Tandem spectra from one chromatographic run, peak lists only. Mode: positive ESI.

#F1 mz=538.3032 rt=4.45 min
116.069   17
173.102   24
186.130   18
306.941   17
337.116   16
357.191   22
365.332   21
395.476   52
404.496   20
417.476   17
442.494   39
445.053   20
447.496   18
451.495   41
452.013   15
480.997   21
482.267   15
486.239   16
489.508   41
489.585   18
490.735   20
493.194   16
498.494   100
499.014   27
507.014   15
507.497   75
511.302   23
536.267   20

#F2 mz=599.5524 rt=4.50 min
140.141   18
230.929   19
233.152   15
258.926   20
291.206   15
303.117   17
309.926   20
318.843   14
374.292   14
378.837   19
381.115   19
382.850   17
389.878   22
394.859   26
412.933   21
419.895   20
428.128   20
456.836   13
461.421   21
486.415   16
487.319   22
504.265   22
505.267   19
528.766   25
530.778   19
543.193   13
597.259   18
599.545   100

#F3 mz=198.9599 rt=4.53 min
75.010   20
94.943   24
96.939   20
105.857   13
111.957   21
112.989   30
115.053   29
120.953   25
122.950   28
129.903   30
135.061   30
138.955   46
139.043   32
139.967   22
140.952   28
140.960   16
140.966   23
141.145   7
141.183   11
141.976   24
156.962   100
157.969   24
158.969   26
167.028   12
174.971   93
176.991   22

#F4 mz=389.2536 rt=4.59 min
131.005   9
149.023   22
153.052   8
160.108   8
162.060   9
164.918   10
177.089   7
186.899   12
199.023   7
202.076   9
205.135   10
211.040   9
231.096   6
233.772   10
235.082   9
237.990   8
238.882   5
274.860   12
278.917   5
286.922   12
300.986   11
310.855   10
314.879   8
319.896   8
319.946   13
350.877   13
356.864   9
389.252   100

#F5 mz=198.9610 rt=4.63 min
88.084   39
95.084   25
98.970   27
107.855   14
116.935   24
116.980   38
120.939   22
120.955   91
121.950   28
122.948   47
132.037   29
138.957   60
139.958   44
140.894   16
140.954   35
150.954   30
152.951   34
156.961   86
156.972   29
156.977   23
157.964   41
158.964   33
159.072   34
160.967   29
168.968   26
174.972   100
175.989   37
176.980   19

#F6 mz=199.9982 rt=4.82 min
95.088   22
102.933   28
106.990   100
116.986   32
120.952   25
120.968   27
122.948   22
123.952   25
129.072   39
130.967   34
138.961   56
139.951   33
140.954   37
153.001   31
155.982   36
156.910   29
156.964   26
156.971   25
156.980   36
158.968   34
160.975   35
166.075   36
166.972   33
174.976   66
175.973   39
176.987   45
178.950   35
178.974   33

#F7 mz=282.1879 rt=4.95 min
100.010   27
105.066   24
125.986   23
129.069   20
139.043   30
158.094   38
169.087   24
170.088   18
171.105   30
181.060   23
184.077   18
184.113   100
185.120   31
186.056   19
186.121   32
202.894   18
203.916   36
206.831   22
211.150   22
212.147   25
218.895   26
219.193   20
220.873   36
225.948   21
237.125   22
242.076   28
250.144   26
272.887   21

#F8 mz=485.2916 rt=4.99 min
106.054   69
164.918   60
199.144   68
218.125   54
226.954   66
228.925   74
241.114   56
292.185   63
337.240   68
360.913   63
370.865   68
375.174   65
391.875   54
392.458   56
394.877   56
412.278   99
413.288   100
415.125   57
417.891   65
427.922   62
428.853   59
430.294   96
442.127   54
448.866   54
466.319   84
470.292   65
482.258   56
483.245   85

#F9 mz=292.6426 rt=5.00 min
107.085   89
114.980   75
140.109   79
146.067   57
149.060   75
160.128   70
165.079   70
167.028   79
175.946   66
186.089   75
189.118   84
199.015   71
201.059   70
213.130   96
216.906   86
224.896   88
230.141   84
234.116   77
235.098   66
235.133   66
237.098   100
245.148   100
247.131   64
249.185   61
253.140   96
261.907   91
273.160   61
285.978   88

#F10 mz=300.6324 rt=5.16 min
113.069   49
136.074   53
136.121   51
158.956   43
168.144   54
171.047   44
173.123   70
175.111   57
181.902   46
186.902   44
191.936   56
192.063   63
192.132   52
207.088   63
209.033   44
210.099   74
215.896   58
233.012   47
244.125   69
247.832   47
249.119   48
253.137   75
254.129   53
260.932   67
260.961   51
269.923   59
275.118   44
280.260   100

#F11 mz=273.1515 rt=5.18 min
113.988   61
119.082   38
134.943   36
146.107   34
176.063   36
179.105   35
184.110   41
194.090   35
195.109   35
204.123   61
213.130   36
214.102   33
225.078   37
231.152   36
235.125   59
243.189   34
244.130   100
245.139   33
253.136   69

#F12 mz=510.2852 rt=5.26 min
159.119   27
173.128   19
178.894   19
190.961   19
191.179   15
221.121   21
221.142   18
227.176   23
235.134   20
249.103   17
250.172   16
279.127   21
280.869   16
342.856   19
349.879   19
358.143   16
364.142   16
402.852   16
434.900   16
444.205   15
456.237   15
456.266   18
460.839   16
474.261   35
493.706   20
507.224   16
507.811   21
510.278   100

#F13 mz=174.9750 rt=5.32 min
104.063   31
106.966   39
116.930   32
119.016   31
129.071   33
130.075   35
134.939   23
138.955   100
139.949   45
140.967   42
141.069   31
142.013   35
152.949   11
156.963   61
158.966   22
161.109   24
169.017   28
170.961   30

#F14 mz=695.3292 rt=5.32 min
92.898   28
103.076   32
106.970   29
197.099   5
263.065   35
414.265   25
437.194   27
437.224   32
438.790   28
440.342   46
446.751   35
454.873   45
484.091   24
513.834   12
516.943   26
556.419   17
574.268   26
605.111   26
614.784   31
615.945   37
624.853   25
633.359   26
640.608   5
651.428   16
657.074   25
693.413   25
695.334   100

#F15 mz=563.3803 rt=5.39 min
98.986   12
136.081   9
189.090   9
250.201   11
283.019   32
318.989   8
321.186   9
327.164   9
329.150   9
330.140   9
335.110   11
345.208   8
349.202   8
357.142   9
363.212   10
380.439   8
389.900   8
407.030   10
420.838   11
420.911   9
448.271   10
484.288   11
498.992   12
507.023   9
547.241   10
549.203   11
561.317   8
563.375   100

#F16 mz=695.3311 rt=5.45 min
134.999   20
155.073   30
176.168   13
237.779   17
265.171   23
346.785   32
353.178   26
370.899   14
412.861   22
413.253   23
437.189   23
457.245   20
501.935   26
502.319   26
510.785   26
511.775   17
514.733   15
526.965   31
533.261   19
552.431   33
554.875   31
557.805   19
600.464   33
613.808   24
615.066   14
624.699   27
692.728   12
695.324   100

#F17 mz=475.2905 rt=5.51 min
151.072   26
155.009   45
182.996   39
187.068   31
195.123   29
200.067   69
203.110   38
208.133   33
250.257   27
251.083   22
251.133   29
265.187   30
286.901   30
303.155   28
334.949   39
336.824   29
342.834   28
350.069   35
361.144   38
366.032   45
406.199   40
430.281   36
431.148   23
431.289   28
436.987   24
444.222   32
472.206   29
475.293   100

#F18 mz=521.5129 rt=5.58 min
123.047   31
191.124   27
211.127   32
221.148   23
253.102   25
263.191   33
297.983   33
317.119   25
376.980   28
384.382   22
392.084   37
417.496   27
424.988   27
432.472   30
435.366   31
439.324   27
442.484   52
442.994   30
443.786   26
451.486   54
452.495   32
455.867   28
480.045   27
488.845   24
498.491   100
504.221   24
507.508   37
519.306   22

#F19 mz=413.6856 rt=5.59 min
94.068   33
119.089   53
127.042   25
133.073   25
134.066   24
134.108   28
135.080   29
163.075   24
182.125   38
190.085   29
199.057   32
237.064   37
239.060   31
254.050   32
262.257   100
263.068   27
263.253   71
280.259   27
305.871   35
316.913   25
322.988   58
333.156   26
357.152   31
363.998   25
366.029   33
368.038   26
384.060   32
411.213   25

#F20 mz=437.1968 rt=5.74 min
103.095   34
126.970   39
128.986   36
136.030   35
152.089   45
167.033   45
174.093   35
180.894   35
193.082   39
243.096   35
258.910   41
261.077   31
304.192   35
307.164   37
307.830   39
311.989   34
319.821   36
341.162   29
345.178   38
347.207   31
359.821   40
389.180   32
395.191   35
398.947   42
404.292   38
413.067   30
434.269   33
437.193   100

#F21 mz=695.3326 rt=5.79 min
149.102   31
177.131   34
243.220   27
258.194   35
261.028   45
275.128   42
277.142   31
351.164   27
356.154   100
390.292   37
396.482   40
403.192   32
416.090   64
427.206   37
437.191   42
495.123   28
533.270   38
533.684   48
543.926   39
544.897   33
545.729   48
546.338   45
574.788   41
579.182   25
593.020   33
601.064   37
631.412   66
692.738   26

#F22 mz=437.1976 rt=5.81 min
97.066   79
109.884   60
155.019   63
193.046   72
205.132   65
207.109   100
217.109   60
219.054   77
230.929   67
244.059   54
259.891   60
262.058   53
269.035   74
271.043   83
276.165   70
288.167   53
303.110   53
307.932   72
308.180   77
309.246   95
320.220   81
322.872   72
333.857   54
349.127   58
351.250   56
367.240   53
378.996   56
435.282   88

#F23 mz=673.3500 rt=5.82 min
106.074   41
108.093   43
121.103   75
131.084   38
133.102   45
145.051   42
147.121   37
159.114   39
163.061   48
163.148   67
177.163   37
197.138   44
215.179   44
216.174   38
219.131   39
228.188   46
234.229   39
239.187   45
259.213   40
261.224   100
321.190   44
331.229   43
408.285   42
437.203   39
451.382   49
453.872   39
491.224   40
491.520   40

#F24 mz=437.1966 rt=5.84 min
82.882   27
86.006   29
109.099   23
132.089   23
135.057   25
155.068   25
163.111   23
193.086   43
225.126   21
237.082   21
242.854   23
259.138   27
270.899   30
272.901   25
278.964   31
297.111   23
308.372   20
320.031   22
321.143   25
322.007   20
325.129   29
332.854   21
342.023   30
350.255   21
417.211   21
419.397   22
435.253   21
437.195   100

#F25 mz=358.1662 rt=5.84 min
131.001   65
141.004   27
150.114   23
152.947   26
158.996   26
168.030   26
185.096   26
190.134   27
194.098   28
195.101   25
203.025   25
217.046   32
228.054   43
228.086   26
251.831   23
261.025   25
266.079   23
275.122   25
276.205   27
277.139   50
285.894   29
293.058   100
301.017   28
311.062   43
313.070   25
356.153   26
356.657   24
358.164   33

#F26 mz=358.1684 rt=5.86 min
107.032   38
131.001   63
151.079   31
155.031   28
156.035   25
156.978   30
157.080   26
174.030   29
177.005   38
182.996   29
183.042   27
185.092   27
194.099   64
207.025   31
219.055   29
228.055   61
267.141   25
275.121   52
277.137   48
288.923   26
289.114   28
293.052   100
305.012   31
315.171   29
316.021   27
331.222   36
356.154   52
356.657   35

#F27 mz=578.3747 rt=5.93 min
104.109   68
132.101   65
140.146   58
148.983   58
165.043   43
243.114   80
247.018   57
261.115   52
264.192   72
290.347   85
293.172   54
325.222   61
331.157   74
345.137   51
347.159   51
348.150   52
349.228   60
358.893   54
361.140   61
385.221   45
420.001   71
423.332   51
437.190   66
446.154   46
455.158   48
461.237   58
523.243   55
560.354   100

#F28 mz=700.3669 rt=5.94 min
119.082   25
131.105   23
147.082   29
187.000   19
202.169   24
250.188   24
307.213   23
342.204   26
345.122   27
359.799   21
374.153   26
383.200   21
411.903   18
415.226   23
429.072   21
433.175   21
455.030   21
470.253   20
519.966   28
537.286   20
573.229   26
604.298   20
643.185   22
656.753   20
692.486   21
697.332   58
698.341   36
700.357   100

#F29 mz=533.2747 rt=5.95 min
134.987   19
145.083   19
153.001   19
171.021   18
187.095   18
237.143   15
239.088   19
248.940   16
258.270   15
260.097   14
263.061   14
266.992   19
285.043   17
291.100   20
345.115   16
349.149   17
369.069   17
371.210   14
377.131   17
386.961   14
413.119   24
427.313   15
431.950   14
454.958   14
491.939   16
499.085   14
507.412   19
533.277   100

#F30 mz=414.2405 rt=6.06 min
97.060   18
107.089   23
108.085   19
119.087   100
120.089   17
132.905   19
133.066   23
134.982   21
135.052   17
135.083   17
164.923   24
165.095   18
167.023   19
187.100   19
188.973   21
221.065   27
226.987   19
244.152   20
245.229   20
247.212   21
273.045   25
288.894   17
303.159   17
311.059   21
311.983   17
312.852   18
373.268   19
411.325   21

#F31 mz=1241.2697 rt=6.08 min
138.820   14
140.819   11
154.195   10
206.788   20
245.912   17
299.269   10
315.190   13
320.255   100
321.154   6
321.258   27
323.373   12
325.194   9
435.199   13
450.905   8
453.495   11
511.784   6
643.124   13
752.148   21
825.851   2
827.127   16
844.452   12
917.529   17
943.954   9
1053.785   12
1083.479   13
1092.467   11
1142.860   5
1152.974   12

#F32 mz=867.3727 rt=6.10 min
183.114   5
250.254   7
263.268   5
277.152   4
317.133   6
325.373   6
358.159   6
381.807   6
416.387   6
437.195   6
438.204   4
447.896   6
451.302   4
453.063   6
453.168   100
454.168   34
455.169   14
456.158   7
457.266   4
478.842   4
514.169   5
648.663   4
662.704   4
668.182   6
678.910   6
688.016   6
737.845   5
835.241   5

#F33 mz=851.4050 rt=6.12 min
178.171   15
189.082   19
296.011   19
357.184   19
373.072   18
376.950   20
390.261   16
437.188   100
438.077   19
438.203   23
439.170   13
440.184   14
441.153   19
453.181   13
457.173   15
507.090   15
533.271   13
534.259   16
545.153   15
558.463   14
602.749   17
608.327   14
615.550   19
698.555   15
705.071   15
757.250   13
808.001   69
809.002   13

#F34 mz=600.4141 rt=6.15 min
104.107   24
131.017   21
132.099   23
159.004   19
178.038   23
199.144   17
207.092   25
233.091   19
275.105   24
289.219   22
317.174   21
319.142   21
335.186   17
345.197   17
346.651   19
352.987   25
398.828   18
434.271   33
450.258   19
482.219   17
517.310   17
529.046   18
582.398   100
583.338   18
583.395   64
585.381   18
597.269   18
598.359   21

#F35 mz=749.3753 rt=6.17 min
140.073   22
177.964   18
205.083   17
214.005   29
225.108   18
302.141   18
320.851   17
321.043   15
343.180   20
432.840   17
437.183   21
439.190   17
443.237   15
446.831   27
447.349   17
448.178   15
455.111   18
469.067   15
496.324   16
531.167   24
553.081   18
554.280   15
594.810   17
603.971   15
663.759   18
715.326   26
744.661   17
749.367   100

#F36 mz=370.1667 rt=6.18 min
105.070   28
131.003   23
135.122   28
140.146   28
152.025   29
158.992   47
164.923   26
182.031   30
184.066   24
185.010   30
203.028   73
204.892   24
205.155   23
210.116   27
228.059   24
237.061   27
245.108   25
249.116   30
281.176   25
289.141   100
293.048   25
309.166   25
311.059   37
322.146   24
341.179   23
346.077   24
359.260   25
368.145   27

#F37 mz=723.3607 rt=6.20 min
209.021   24
255.120   26
275.844   28
283.212   19
304.765   20
311.238   21
312.299   25
317.317   21
326.124   22
342.042   20
342.207   22
359.168   23
372.991   21
383.177   56
407.238   22
409.193   24
413.214   23
417.215   26
418.102   25
455.285   19
463.274   19
476.014   22
481.825   23
487.310   23
530.589   22
534.553   27
616.359   19
723.358   100

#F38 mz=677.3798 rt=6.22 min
135.052   31
135.119   26
139.114   26
146.058   28
163.061   29
165.130   32
166.794   29
177.179   28
201.031   28
205.120   28
243.218   73
244.211   30
261.221   100
262.222   67
275.111   28
284.886   31
339.169   35
347.196   28
354.274   26
389.287   29
419.177   26
420.931   34
524.724   26
600.220   34
602.265   30
603.839   27
641.878   27
675.366   27

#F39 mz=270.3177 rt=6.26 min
98.063   12
98.988   17
106.987   10
132.953   14
143.017   22
156.178   11
158.189   100
160.196   9
172.986   11
180.811   15
181.103   9
187.092   3
197.138   12
199.144   11
200.100   12
212.848   13
212.959   13
213.927   19
219.172   16
230.104   14
230.923   15
238.120   14
241.000   16
268.216   11
270.315   70

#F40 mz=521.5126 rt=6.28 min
111.049   32
131.090   31
133.100   31
135.004   43
135.117   36
155.044   33
181.087   48
184.077   100
185.086   35
187.943   42
219.108   32
221.157   36
228.056   36
258.107   34
281.056   32
289.171   40
309.191   42
317.179   34
321.015   46
335.241   34
349.231   38
386.993   40
459.393   46
487.820   33
491.966   36
500.340   35
501.338   32
518.315   36

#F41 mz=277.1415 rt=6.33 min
109.099   36
111.045   36
117.955   31
119.016   35
121.066   32
123.069   42
123.129   34
131.001   31
133.100   36
134.997   32
144.099   33
146.108   30
147.036   47
149.021   100
152.991   34
161.061   31
167.023   36
176.123   36
183.001   33
196.106   37
199.031   45
212.030   31
215.148   31
224.128   34
234.952   32
236.023   34
252.944   36
277.144   34

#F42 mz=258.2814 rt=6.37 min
95.044   17
97.998   29
99.045   25
106.980   22
118.917   18
124.996   16
127.013   35
127.975   25
156.086   33
159.944   32
171.101   100
178.988   27
180.985   26
181.081   21
184.111   29
185.121   26
186.122   28
187.128   23
196.083   23
199.248   28
212.979   23
216.931   25
218.940   26
230.104   23
231.944   25
234.955   31
236.937   32
256.207   34

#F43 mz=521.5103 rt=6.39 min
107.034   25
150.965   24
164.117   30
170.997   27
176.996   24
184.073   100
185.081   33
242.281   36
253.178   24
263.087   24
269.087   27
307.182   29
313.204   25
319.135   27
324.143   27
327.109   24
332.796   27
344.195   30
348.087   24
349.161   26
359.176   43
405.220   29
406.171   38
430.273   27
431.278   24
518.320   27
519.326   25
519.826   27

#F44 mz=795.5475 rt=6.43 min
104.115   31
167.075   30
275.048   23
413.180   27
438.206   21
474.301   26
484.397   24
515.053   22
533.468   23
540.524   23
571.348   25
573.772   33
594.475   24
599.006   26
613.305   22
628.146   25
635.716   27
646.930   22
648.511   25
697.182   27
703.386   27
707.250   29
713.222   26
733.359   27
734.950   31
761.308   27
778.504   26
795.540   100

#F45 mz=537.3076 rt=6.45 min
104.110   14
107.089   12
115.038   18
121.106   19
122.093   15
123.076   12
132.122   17
169.082   16
173.010   12
181.111   15
219.125   18
246.872   13
261.119   12
267.226   12
268.294   12
291.158   13
293.138   13
316.003   15
318.211   12
327.095   15
339.225   14
361.178   12
363.186   13
402.996   13
474.293   12
535.284   34
535.356   13
537.301   100

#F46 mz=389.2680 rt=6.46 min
91.054   39
130.084   45
136.926   100
144.104   47
149.028   47
150.102   52
154.932   45
179.142   38
188.071   43
190.950   36
192.994   39
207.049   47
212.004   49
215.099   40
237.156   40
248.071   45
252.906   42
255.101   53
259.125   45
291.172   41
305.110   47
307.136   42
310.234   45
316.145   42
320.887   57
323.187   38
327.275   43
341.141   42

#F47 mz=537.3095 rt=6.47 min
104.114   19
112.869   25
117.075   21
134.987   19
150.972   24
152.998   21
157.070   27
181.060   23
185.042   22
195.031   21
257.104   24
261.115   24
292.985   22
305.089   22
326.901   20
338.001   20
351.317   20
385.018   22
399.993   25
442.492   22
445.209   23
456.224   20
517.061   34
534.370   20
535.138   20
535.278   21
535.305   25
537.305   100

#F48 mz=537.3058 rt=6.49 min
121.106   9
127.038   10
132.992   10
133.101   9
134.994   9
136.981   10
152.998   9
185.083   9
194.076   9
199.147   8
208.093   11
273.151   9
275.124   8
278.114   10
289.137   10
292.910   9
307.195   8
336.043   9
353.192   9
353.847   10
372.922   9
420.201   9
424.803   9
438.798   10
477.261   9
480.293   9
534.737   9
537.300   100

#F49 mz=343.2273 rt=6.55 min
91.052   59
130.889   66
133.068   66
142.997   57
145.099   56
146.067   64
153.058   100
154.054   51
156.004   63
161.020   51
163.085   51
170.012   67
173.136   47
177.052   57
182.990   64
186.141   50
188.022   51
193.030   50
207.075   74
221.112   63
227.948   49
228.983   53
253.986   53
263.136   57
281.035   57
286.884   64
295.898   91
321.903   64

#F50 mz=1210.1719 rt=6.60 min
289.002   28
289.156   100
289.188   22
290.163   17
293.148   30
337.262   40
413.294   14
429.204   26
437.207   26
469.312   27
538.320   18
600.332   36
832.574   15
908.239   28
908.641   28
922.008   33
928.741   35
943.965   30
960.012   24
965.373   32
980.190   33
1059.122   39
1089.482   19
1124.852   10
1204.763   11

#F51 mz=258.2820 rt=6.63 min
109.070   21
111.982   21
114.910   17
118.924   19
118.964   15
120.081   19
120.098   22
136.935   17
140.989   18
142.990   17
146.094   16
149.131   18
156.079   16
157.080   17
162.129   19
170.945   17
171.106   49
172.114   19
182.937   18
183.117   15
184.112   51
185.970   21
213.002   18
216.092   17
216.945   19
221.948   17
248.086   19
256.205   100

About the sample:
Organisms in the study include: Acropora, Porites
Acquired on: maXis
Preparation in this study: Tissue discs extracted in 70% methanol/30% water; Bruker maXis qTOF, water-acetonitrile gradient with 0.1% formic acid, 0.5 ml/min, positive mode data-dependent MS/MS.
This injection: method: maXis qTOF positive mode; setting: Flint island; material: coral or algae tissue disc; transect sample: C; extract: 70% methanol
Project: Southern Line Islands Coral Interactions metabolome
